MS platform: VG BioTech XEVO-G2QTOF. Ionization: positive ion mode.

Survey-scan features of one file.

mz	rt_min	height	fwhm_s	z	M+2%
98.511	13.06	4.1e2	9	-	-
141.980	13.06	2.1e2	9	-	-
242.428	13.06	1.3e2	9	-	-
97.965	13.10	1.7e2	7	-	-
140.994	13.10	1.6e2	13	-	-
112.956	13.10	1.5e2	8	-	-
159.968	13.11	4.5e2	7	-	-
111.983	13.11	2.8e2	7	-	-
147.968	13.11	2.2e2	6	-	-
183.965	13.11	1.7e2	6	-	-
156.969	13.12	2.8e2	12	-	-
183.985	13.12	2.2e2	9	-	-
234.943	13.12	1.9e2	7	-	-
111.968	13.12	1.6e2	7	-	-
180.987	13.13	1.9e2	7	-	-
219.929	13.13	1.7e2	13	-	-
172.976	13.13	1.6e2	7	-	-
210.934	13.13	1.3e2	3	-	-
182.960	13.15	3.2e2	7	-	-
96.961	13.16	3.2e2	7	-	-
108.961	13.16	1.3e2	16	-	-
140.998	13.17	2.9e2	2	-	-
114.969	13.17	2.3e2	10	-	-
167.999	13.17	1.4e2	10	-	-
238.928	13.17	1.3e2	13	-	-
155.990	13.17	1.3e2	3	-	-
90.509	13.18	1.8e2	14	-	-
193.937	13.18	1.3e2	6	-	-
176.967	13.19	1.4e2	5	-	-
112.954	13.20	1.4e2	5	-	-
140.952	13.20	1.4e2	4	-	-
98.511	13.23	2.3e2	8	-	-
128.970	13.23	1.7e2	18	-	-
183.988	13.24	2.4e2	6	-	-
140.996	13.24	1.6e2	13	-	-
184.964	13.24	1.4e2	10	-	-
183.969	13.25	1.4e2	6	-	-
137.986	13.25	1.4e2	5	-	-
276.898	13.25	1.3e2	5	-	-
156.965	13.26	4.2e2	11	-	-
